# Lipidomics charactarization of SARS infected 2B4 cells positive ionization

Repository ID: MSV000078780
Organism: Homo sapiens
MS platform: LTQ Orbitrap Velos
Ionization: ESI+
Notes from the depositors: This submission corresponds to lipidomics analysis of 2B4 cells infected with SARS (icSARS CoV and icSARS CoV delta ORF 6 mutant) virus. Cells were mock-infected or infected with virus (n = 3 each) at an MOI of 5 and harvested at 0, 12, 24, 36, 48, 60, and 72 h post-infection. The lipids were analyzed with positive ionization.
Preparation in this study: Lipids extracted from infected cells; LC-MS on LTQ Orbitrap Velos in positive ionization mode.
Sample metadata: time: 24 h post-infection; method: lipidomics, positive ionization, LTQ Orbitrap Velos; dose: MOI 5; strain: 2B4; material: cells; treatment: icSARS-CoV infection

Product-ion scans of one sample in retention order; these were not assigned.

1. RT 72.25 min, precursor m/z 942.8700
593.634; 10
594.772; 11
595.694; 12
615.695; 15
659.688; 17
669.779; 8
687.615; 9
924.975; 25
925.883; 100
942.881; 97

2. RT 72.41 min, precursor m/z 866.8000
551.549; 10
565.578; 100
566.544; 1
579.576; 86
580.431; 2
592.908; 2
593.599; 57
607.706; 6
782.715; 1
849.837; 1

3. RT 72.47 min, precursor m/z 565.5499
155.118; 19
169.198; 30
183.138; 23
239.188; 25
253.220; 44
281.229; 28
291.288; 34
297.271; 38
309.273; 76
565.549; 100

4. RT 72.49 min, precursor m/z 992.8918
598.652; 10
625.667; 33
626.655; 51
627.662; 11
647.726; 99
709.685; 35
710.683; 100
719.586; 11
736.713; 13
975.984; 93

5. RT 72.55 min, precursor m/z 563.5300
121.082; 8
135.143; 16
149.115; 10
177.217; 10
205.168; 15
233.284; 10
281.252; 29
289.341; 42
297.358; 9
307.280; 100

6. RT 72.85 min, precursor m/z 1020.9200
639.693; 5
651.696; 8
652.645; 8
663.708; 10
673.748; 39
721.755; 24
737.755; 5
738.816; 6
935.840; 5
1003.901; 100

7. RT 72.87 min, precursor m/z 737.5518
184.140; 25
186.108; 16
263.289; 100
369.128; 20
591.761; 21
601.740; 17
613.563; 19
663.604; 43
719.703; 66
720.544; 24

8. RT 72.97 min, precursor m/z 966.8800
597.627; 4
598.666; 5
621.759; 20
681.695; 3
682.663; 5
683.656; 4
684.682; 13
710.672; 8
949.924; 18
966.887; 100

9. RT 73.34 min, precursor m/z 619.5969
165.107; 12
233.231; 12
247.264; 10
261.306; 8
281.306; 12
337.416; 17
345.331; 52
363.360; 100
373.389; 36
391.378; 69

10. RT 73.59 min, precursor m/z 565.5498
141.114; 21
155.066; 43
169.103; 45
183.229; 29
253.281; 47
281.265; 46
291.289; 43
297.290; 19
309.259; 100
325.343; 19

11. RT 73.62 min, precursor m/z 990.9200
578.569; 33
605.596; 36
606.623; 43
607.610; 33
688.697; 36
689.701; 59
690.721; 80
691.698; 100
717.733; 33
973.953; 53

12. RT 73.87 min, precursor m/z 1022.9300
611.976; 5
647.799; 6
655.763; 5
675.735; 28
676.655; 16
677.789; 14
692.627; 7
749.691; 5
906.611; 8
1005.952; 100

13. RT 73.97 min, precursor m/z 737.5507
184.158; 28
263.219; 97
369.352; 31
419.269; 14
425.510; 24
613.645; 27
625.669; 14
663.609; 100
719.638; 32
720.745; 20

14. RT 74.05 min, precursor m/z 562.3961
280.279; 17
322.290; 9
464.447; 11
516.737; 10
527.570; 12
530.414; 10
544.539; 100
545.374; 43
552.961; 8
554.280; 26

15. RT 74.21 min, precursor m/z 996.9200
649.752; 30
651.739; 33
664.732; 16
697.577; 16
711.707; 18
911.725; 29
961.842; 19
979.270; 62
979.988; 100
980.661; 20

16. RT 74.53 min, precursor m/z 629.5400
201.169; 3
267.313; 3
271.249; 8
289.332; 6
327.251; 4
341.316; 100
342.323; 40
343.308; 26
345.281; 27
555.608; 3

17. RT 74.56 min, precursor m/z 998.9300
631.686; 10
649.713; 19
650.852; 12
651.887; 14
656.781; 13
697.763; 10
913.900; 25
963.254; 15
981.239; 26
982.021; 100

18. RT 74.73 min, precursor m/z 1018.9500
604.605; 35
605.579; 32
606.575; 26
690.717; 20
691.699; 19
716.710; 17
717.729; 43
718.747; 71
719.738; 100
1002.019; 35

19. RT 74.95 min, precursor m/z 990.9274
577.562; 89
578.191; 3
579.565; 6
605.613; 54
607.698; 2
663.702; 19
689.696; 48
691.733; 100
717.737; 88
974.018; 14

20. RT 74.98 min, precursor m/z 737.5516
263.226; 97
321.234; 16
451.765; 13
591.555; 14
601.693; 49
611.456; 21
613.675; 22
663.609; 100
664.612; 14
719.658; 35

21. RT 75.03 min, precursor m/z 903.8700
551.649; 7
579.627; 4
603.655; 10
604.646; 23
605.647; 3
619.630; 19
621.669; 6
647.688; 100
675.734; 3
886.888; 5

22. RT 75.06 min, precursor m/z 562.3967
237.280; 27
278.331; 25
459.489; 34
492.368; 25
500.457; 25
502.524; 77
519.605; 34
535.151; 30
544.543; 100
545.350; 100

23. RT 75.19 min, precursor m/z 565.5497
155.160; 19
169.207; 27
183.194; 24
197.226; 19
281.274; 19
291.309; 33
297.319; 50
309.293; 100
547.482; 20
548.352; 26

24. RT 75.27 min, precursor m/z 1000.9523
319.286; 34
589.523; 60
633.648; 24
672.661; 27
701.962; 61
716.604; 29
747.138; 29
954.923; 30
982.796; 100
984.031; 78

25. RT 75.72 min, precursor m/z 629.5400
267.317; 7
271.268; 7
289.180; 8
341.304; 100
342.266; 47
343.289; 33
345.319; 22
555.591; 4
611.599; 4
612.587; 4

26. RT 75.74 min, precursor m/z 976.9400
563.734; 27
577.729; 44
579.691; 25
605.621; 23
675.888; 25
677.751; 100
689.756; 28
703.757; 48
958.800; 70
959.919; 53

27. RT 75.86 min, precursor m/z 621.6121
141.123; 43
155.190; 30
169.176; 40
183.174; 67
197.245; 28
211.166; 43
225.264; 75
297.268; 100
347.407; 84
565.498; 28

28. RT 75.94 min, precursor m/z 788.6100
184.022; 100
185.089; 5
524.441; 2
603.562; 19
647.591; 6
729.571; 5
730.633; 2
745.477; 2
770.776; 6
771.638; 7

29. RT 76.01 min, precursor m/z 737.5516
184.172; 23
263.239; 100
399.459; 15
475.487; 17
597.915; 14
663.509; 34
664.706; 23
677.430; 14
719.737; 36
720.765; 21

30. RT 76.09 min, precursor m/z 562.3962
177.178; 12
279.272; 34
280.333; 48
298.329; 14
326.216; 12
341.173; 13
509.797; 22
544.461; 100
545.641; 27
553.966; 29

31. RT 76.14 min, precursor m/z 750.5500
359.270; 9
361.253; 15
364.251; 100
365.227; 6
387.281; 38
390.369; 65
392.240; 30
609.622; 7
732.639; 31
733.535; 6

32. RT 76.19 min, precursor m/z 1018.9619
605.587; 97
633.648; 25
661.702; 5
663.740; 6
689.706; 16
691.765; 13
717.758; 100
719.782; 67
745.795; 11
1002.056; 7

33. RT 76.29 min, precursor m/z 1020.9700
606.613; 82
607.617; 56
634.614; 30
635.610; 32
690.688; 25
691.777; 27
718.746; 59
719.723; 100
720.731; 43
721.772; 55

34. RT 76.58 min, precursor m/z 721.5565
184.120; 100
185.106; 15
595.443; 69
596.348; 9
597.508; 11
606.435; 47
619.476; 8
661.571; 43
703.627; 38
704.580; 69

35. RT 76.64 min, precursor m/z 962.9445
551.600; 11
577.557; 71
579.660; 25
605.652; 11
633.606; 7
661.771; 36
663.752; 79
689.689; 100
691.639; 8
945.792; 28

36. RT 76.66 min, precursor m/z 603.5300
135.069; 5
247.218; 8
263.279; 6
265.205; 44
319.289; 8
321.301; 8
341.341; 23
529.536; 12
585.770; 6
603.534; 100

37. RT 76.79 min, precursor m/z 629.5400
267.233; 4
271.278; 10
289.129; 8
327.302; 4
341.304; 100
342.308; 46
343.310; 24
345.292; 23
555.606; 4
629.532; 44

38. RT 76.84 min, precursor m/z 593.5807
225.254; 22
281.353; 55
309.353; 89
319.383; 39
325.403; 28
337.383; 71
575.566; 39
576.541; 36
584.950; 100
585.554; 91

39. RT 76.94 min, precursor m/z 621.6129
169.159; 31
183.179; 54
197.181; 55
211.241; 100
225.220; 36
319.373; 66
337.396; 89
565.552; 37
603.500; 61
604.623; 57

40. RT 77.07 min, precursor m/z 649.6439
211.194; 39
225.092; 39
239.218; 59
253.200; 42
267.262; 38
297.245; 35
337.285; 72
375.379; 84
393.413; 100
631.622; 42

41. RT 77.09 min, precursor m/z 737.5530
184.081; 37
263.228; 100
475.320; 20
591.721; 19
602.675; 19
613.668; 36
663.575; 18
677.638; 18
719.621; 29
720.596; 27

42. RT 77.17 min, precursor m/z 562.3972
292.240; 13
307.290; 13
336.229; 12
394.290; 13
426.207; 13
490.148; 17
526.376; 14
544.542; 100
545.422; 46
554.012; 14

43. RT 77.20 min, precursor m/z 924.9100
577.729; 29
579.633; 31
605.716; 45
625.588; 15
651.672; 18
665.638; 34
889.856; 17
906.605; 20
907.906; 100
924.897; 96

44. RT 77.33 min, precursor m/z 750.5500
359.251; 10
361.289; 18
364.260; 95
365.289; 7
387.320; 54
390.245; 100
392.318; 30
609.553; 9
626.597; 8
732.535; 38

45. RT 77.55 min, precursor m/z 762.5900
184.020; 100
185.020; 23
186.109; 6
378.312; 5
476.383; 2
524.437; 2
577.674; 19
621.568; 2
744.727; 5
745.676; 2

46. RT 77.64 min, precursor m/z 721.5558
183.995; 100
185.045; 21
469.250; 8
595.355; 67
597.600; 22
606.472; 65
661.510; 32
703.838; 9
704.510; 44
709.928; 7

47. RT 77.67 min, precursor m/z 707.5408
184.047; 100
185.071; 15
186.114; 4
437.527; 4
581.453; 8
583.537; 5
592.586; 13
606.688; 4
689.622; 15
690.475; 5

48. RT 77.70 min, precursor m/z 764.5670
184.000; 37
186.091; 14
378.314; 40
493.486; 31
521.533; 18
623.650; 100
663.534; 16
705.635; 34
746.604; 31
747.438; 19

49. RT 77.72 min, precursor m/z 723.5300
359.393; 8
364.249; 29
365.277; 26
596.437; 7
597.398; 10
599.596; 100
663.592; 17
664.527; 22
705.567; 16
706.454; 21

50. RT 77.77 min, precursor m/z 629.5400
267.310; 5
271.215; 12
289.204; 8
341.296; 100
342.303; 43
343.306; 29
345.282; 26
555.654; 3
611.638; 3
612.532; 3

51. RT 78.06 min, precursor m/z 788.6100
184.036; 100
184.975; 3
504.492; 2
603.658; 22
647.724; 6
729.628; 8
745.459; 6
770.027; 2
771.029; 3
771.761; 7

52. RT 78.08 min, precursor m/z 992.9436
579.577; 99
607.635; 3
635.786; 2
663.752; 5
691.727; 100
692.804; 2
719.758; 48
907.726; 3
975.859; 2
992.943; 4

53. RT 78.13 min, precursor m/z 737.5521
245.273; 21
263.297; 100
437.381; 17
455.320; 24
529.365; 20
597.634; 40
613.652; 41
663.560; 64
701.619; 18
719.806; 46

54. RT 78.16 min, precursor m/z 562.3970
195.113; 24
255.251; 26
431.281; 20
450.410; 20
475.340; 45
476.679; 19
503.371; 46
544.503; 100
545.359; 27
552.084; 32

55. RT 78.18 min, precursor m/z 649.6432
169.209; 39
183.217; 26
197.246; 42
225.260; 52
253.238; 26
309.359; 74
365.398; 42
593.603; 30
631.716; 100
632.636; 90

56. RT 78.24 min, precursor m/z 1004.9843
531.443; 29
591.766; 34
603.770; 36
605.611; 71
666.469; 31
703.838; 44
704.689; 29
705.738; 100
868.612; 47
987.791; 34

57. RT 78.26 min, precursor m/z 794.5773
184.045; 53
495.567; 16
509.518; 17
521.592; 37
523.612; 67
535.578; 16
549.561; 32
653.629; 100
735.674; 22
776.768; 10

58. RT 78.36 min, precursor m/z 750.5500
359.284; 11
361.252; 10
364.264; 100
387.241; 42
390.361; 85
392.329; 22
609.617; 12
626.477; 14
707.624; 13
732.661; 32

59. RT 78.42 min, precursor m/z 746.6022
184.031; 95
184.923; 4
603.550; 2
605.616; 100
606.495; 3
623.735; 2
703.518; 25
704.464; 3
728.191; 2
728.921; 1

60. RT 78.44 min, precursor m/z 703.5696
184.044; 100
339.313; 3
340.351; 5
364.255; 16
365.286; 12
463.347; 2
605.619; 2
685.661; 23
686.551; 3
695.252; 2

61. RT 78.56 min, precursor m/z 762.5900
184.020; 100
185.119; 23
186.111; 14
378.351; 3
407.491; 2
577.591; 16
621.717; 3
727.660; 2
744.860; 3
745.924; 2

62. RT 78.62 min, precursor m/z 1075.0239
661.704; 22
663.759; 9
689.710; 100
691.723; 13
717.785; 10
773.809; 3
775.794; 38
801.875; 7
803.601; 3
1057.989; 5

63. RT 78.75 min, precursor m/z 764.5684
184.152; 38
185.216; 13
378.398; 15
387.331; 21
493.526; 24
521.555; 22
623.615; 100
705.647; 12
746.495; 27
747.837; 15

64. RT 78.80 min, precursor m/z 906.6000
577.839; 30
605.649; 100
606.625; 51
607.647; 77
625.711; 16
631.920; 14
633.675; 32
646.641; 24
821.625; 62
890.046; 40

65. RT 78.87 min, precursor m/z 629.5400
267.330; 5
271.235; 9
289.272; 4
341.288; 100
342.292; 39
343.300; 22
345.259; 22
555.658; 4
611.687; 3
612.588; 3

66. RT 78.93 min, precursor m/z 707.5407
184.042; 100
185.062; 40
186.043; 8
465.401; 8
581.483; 8
583.632; 6
592.484; 17
647.201; 6
689.705; 13
690.532; 12

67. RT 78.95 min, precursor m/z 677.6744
184.132; 17
325.341; 19
337.362; 30
375.448; 39
393.412; 36
617.420; 42
621.535; 32
659.731; 42
660.539; 37
677.679; 100

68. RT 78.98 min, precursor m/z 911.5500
282.988; 26
284.015; 4
627.652; 3
628.584; 2
629.689; 22
649.694; 7
650.640; 12
651.626; 100
669.770; 5
893.717; 3

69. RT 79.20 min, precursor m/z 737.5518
263.291; 100
351.291; 8
371.218; 8
475.359; 27
519.374; 17
601.766; 13
613.629; 28
663.559; 23
664.681; 9
719.748; 20

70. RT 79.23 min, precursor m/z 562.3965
408.249; 20
411.423; 22
417.314; 22
496.438; 21
503.343; 38
508.531; 21
509.261; 20
526.943; 61
544.484; 100
545.506; 80

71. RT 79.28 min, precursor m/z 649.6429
225.263; 37
239.246; 35
253.265; 25
267.323; 28
337.375; 55
375.423; 70
393.301; 52
593.516; 49
631.626; 76
632.488; 100

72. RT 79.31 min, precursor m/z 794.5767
183.985; 72
495.525; 19
521.485; 34
523.559; 100
535.530; 15
549.449; 52
551.657; 19
653.570; 98
735.608; 34
777.708; 12

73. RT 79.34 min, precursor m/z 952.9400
327.399; 16
605.647; 21
607.664; 37
609.625; 12
653.624; 17
654.414; 10
670.815; 13
867.607; 28
868.816; 12
935.916; 100

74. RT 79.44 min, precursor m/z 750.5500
361.316; 18
364.318; 100
365.325; 9
387.287; 48
390.277; 70
392.298; 26
609.608; 22
626.561; 9
707.504; 11
732.601; 34

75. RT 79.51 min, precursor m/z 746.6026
184.031; 100
185.057; 3
386.373; 2
481.322; 2
605.600; 95
606.387; 4
703.606; 14
704.641; 3
728.710; 4
729.741; 2

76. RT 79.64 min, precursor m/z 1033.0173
647.831; 31
671.806; 28
780.916; 27
932.560; 30
942.557; 25
947.603; 100
977.972; 39
1014.747; 57
1016.072; 84
1024.184; 48

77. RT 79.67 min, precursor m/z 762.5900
184.015; 100
185.041; 23
186.025; 7
378.364; 5
385.408; 2
491.455; 2
577.593; 20
621.652; 6
719.720; 3
744.613; 4

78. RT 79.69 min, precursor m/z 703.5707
184.029; 100
184.818; 2
340.358; 5
364.230; 17
365.330; 9
384.199; 2
605.604; 2
685.613; 28
686.552; 2
695.034; 4

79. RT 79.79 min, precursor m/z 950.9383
565.500; 13
602.674; 16
605.653; 71
649.597; 14
651.540; 17
691.647; 20
751.774; 13
787.549; 14
890.599; 18
933.891; 100

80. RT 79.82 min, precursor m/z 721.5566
184.072; 100
185.071; 15
595.427; 74
596.363; 8
597.569; 32
606.517; 87
661.578; 52
680.541; 7
703.365; 12
704.549; 44

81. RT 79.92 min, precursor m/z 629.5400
189.212; 3
203.176; 4
267.275; 6
269.260; 3
271.246; 10
289.308; 7
341.297; 100
342.316; 42
343.304; 26
345.273; 29

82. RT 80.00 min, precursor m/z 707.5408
184.033; 100
185.041; 17
186.076; 6
561.990; 3
567.594; 3
580.440; 6
581.415; 11
583.890; 4
592.505; 7
689.818; 13

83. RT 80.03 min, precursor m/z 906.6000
577.749; 24
605.708; 100
606.725; 54
607.624; 85
633.734; 23
646.677; 51
792.982; 17
819.637; 19
821.656; 100
889.997; 33

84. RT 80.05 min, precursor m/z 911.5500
282.986; 29
283.956; 2
287.019; 2
629.518; 16
649.548; 6
650.616; 7
651.582; 100
652.611; 3
669.709; 2
893.644; 3

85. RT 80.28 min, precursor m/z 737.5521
203.120; 11
263.203; 100
475.450; 19
591.711; 22
611.328; 14
613.595; 21
663.529; 26
664.596; 11
719.734; 19
720.753; 15

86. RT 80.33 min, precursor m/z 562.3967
279.281; 29
280.256; 24
282.276; 21
371.246; 19
431.368; 22
444.364; 20
511.913; 26
544.500; 100
545.532; 88
552.910; 46

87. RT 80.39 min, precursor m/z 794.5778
184.018; 68
495.575; 17
521.557; 52
523.594; 64
535.529; 18
537.601; 23
549.578; 40
653.579; 100
735.585; 39
777.778; 23

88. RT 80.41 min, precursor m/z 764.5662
184.220; 20
378.376; 28
387.423; 18
493.547; 18
521.564; 29
579.713; 12
623.625; 100
705.539; 15
721.526; 11
746.685; 17

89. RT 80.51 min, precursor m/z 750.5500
184.128; 9
361.336; 12
364.325; 100
387.360; 52
390.306; 91
392.292; 29
609.575; 22
626.705; 11
707.583; 11
732.628; 30

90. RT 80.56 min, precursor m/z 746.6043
184.010; 82
184.956; 3
463.501; 2
605.656; 100
606.441; 2
623.632; 2
649.616; 3
703.507; 20
704.634; 4
729.669; 4

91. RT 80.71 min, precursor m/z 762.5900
184.026; 100
185.040; 17
186.089; 10
378.386; 5
505.174; 2
577.679; 14
621.571; 6
703.210; 4
744.623; 4
745.509; 3

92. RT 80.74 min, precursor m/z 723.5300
360.245; 10
364.360; 26
365.386; 11
596.425; 7
599.531; 100
608.636; 6
625.706; 6
663.556; 8
664.562; 16
706.472; 14

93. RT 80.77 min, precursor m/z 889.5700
283.104; 38
505.233; 28
589.854; 25
604.706; 12
627.723; 21
628.618; 28
629.653; 100
758.652; 44
871.656; 25
872.719; 16

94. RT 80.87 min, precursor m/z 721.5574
184.001; 92
185.043; 17
469.232; 12
595.328; 99
596.523; 11
597.718; 17
606.392; 100
661.591; 38
703.699; 13
704.576; 42

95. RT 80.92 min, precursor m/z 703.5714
183.997; 100
339.177; 4
340.326; 3
364.295; 10
365.283; 11
605.464; 5
685.670; 19
686.592; 3
695.264; 6
703.578; 5

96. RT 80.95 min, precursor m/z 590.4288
173.152; 6
199.953; 4
255.249; 4
291.251; 6
377.442; 4
447.353; 5
530.089; 6
560.235; 5
572.670; 33
573.536; 100

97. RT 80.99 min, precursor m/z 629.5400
267.315; 4
271.199; 8
289.184; 7
341.282; 100
342.264; 45
343.274; 24
345.269; 21
346.245; 4
555.607; 4
611.665; 4

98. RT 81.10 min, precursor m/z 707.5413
184.012; 100
185.167; 15
186.150; 3
545.586; 3
580.021; 3
581.618; 4
592.938; 4
663.569; 3
689.636; 9
695.551; 5

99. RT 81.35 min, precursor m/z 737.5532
263.309; 100
379.353; 11
591.542; 14
613.673; 30
639.690; 12
663.610; 30
701.551; 16
709.731; 16
719.713; 28
720.832; 23

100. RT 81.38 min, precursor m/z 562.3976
237.176; 12
274.793; 11
427.015; 11
464.724; 11
478.300; 24
490.400; 14
507.512; 14
509.337; 10
544.654; 100
545.550; 30

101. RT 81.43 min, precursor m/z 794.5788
184.048; 70
459.312; 11
495.469; 12
521.596; 47
523.553; 85
535.538; 15
549.585; 28
551.669; 12
653.707; 100
735.657; 53

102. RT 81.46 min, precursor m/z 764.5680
184.032; 14
378.277; 22
493.531; 23
521.576; 15
623.542; 100
627.724; 9
705.618; 20
721.669; 17
746.580; 36
747.701; 10

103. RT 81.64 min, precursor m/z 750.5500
361.371; 33
364.275; 100
365.337; 11
387.352; 58
390.292; 89
392.271; 47
609.588; 24
626.585; 6
707.564; 18
732.605; 54

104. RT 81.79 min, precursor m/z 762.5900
184.014; 100
185.072; 26
186.042; 7
378.382; 3
476.554; 2
577.573; 23
621.532; 5
719.565; 5
744.668; 5
745.567; 4

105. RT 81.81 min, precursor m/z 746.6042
184.013; 95
185.017; 3
386.282; 2
605.563; 100
606.261; 5
623.515; 4
703.580; 17
704.575; 4
728.734; 4
729.610; 4

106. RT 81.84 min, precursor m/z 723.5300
364.318; 12
365.161; 10
577.597; 9
597.439; 12
599.594; 100
625.583; 6
663.458; 5
664.567; 13
705.752; 12
706.509; 8

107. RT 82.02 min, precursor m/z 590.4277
210.101; 3
238.243; 4
255.290; 3
371.390; 3
446.817; 3
555.314; 3
572.425; 8
573.446; 100
574.527; 3
581.669; 6

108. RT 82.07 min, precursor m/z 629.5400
201.201; 3
203.221; 3
267.217; 6
271.227; 9
289.250; 7
341.302; 100
342.314; 37
343.315; 22
345.277; 22
555.626; 4

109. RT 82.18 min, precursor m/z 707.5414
184.060; 100
184.991; 11
186.218; 3
566.710; 4
581.516; 8
592.553; 7
609.462; 5
649.421; 3
689.626; 20
690.610; 5

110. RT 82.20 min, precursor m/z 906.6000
577.657; 14
579.580; 14
605.594; 100
606.595; 32
607.552; 52
633.686; 43
646.606; 31
661.701; 16
821.648; 82
889.974; 18

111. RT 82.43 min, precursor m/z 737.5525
263.275; 100
378.373; 9
472.255; 8
475.391; 11
591.700; 25
601.635; 10
613.811; 15
663.481; 24
719.765; 21
720.630; 21

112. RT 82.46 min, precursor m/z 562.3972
280.178; 12
305.327; 9
394.844; 13
488.568; 12
503.261; 11
520.623; 16
527.543; 11
532.381; 16
544.506; 100
545.268; 35

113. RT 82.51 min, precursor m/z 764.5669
184.129; 15
378.407; 19
387.470; 14
407.430; 8
493.389; 15
579.640; 27
623.563; 100
629.643; 7
705.718; 9
747.042; 34

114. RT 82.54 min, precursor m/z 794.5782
183.980; 88
459.363; 17
495.430; 34
521.489; 36
523.575; 88
549.603; 43
551.597; 15
653.586; 100
735.565; 43
794.571; 42

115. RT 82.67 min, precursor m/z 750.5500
359.204; 6
361.330; 16
364.253; 100
366.385; 6
387.270; 21
390.297; 78
392.375; 20
609.596; 21
732.693; 36
750.559; 6

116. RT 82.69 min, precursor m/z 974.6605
625.656; 40
627.633; 100
655.759; 51
689.778; 44
843.735; 76
857.551; 57
873.758; 37
889.681; 41
951.502; 40
956.750; 67

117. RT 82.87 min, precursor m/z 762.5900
184.005; 100
185.021; 25
186.086; 9
378.297; 3
491.435; 3
577.629; 24
621.599; 7
744.529; 4
745.428; 5
754.227; 2

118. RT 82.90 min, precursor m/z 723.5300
249.285; 10
299.124; 11
365.337; 12
597.433; 20
599.674; 100
600.655; 12
663.657; 13
664.661; 24
705.566; 15
706.640; 19
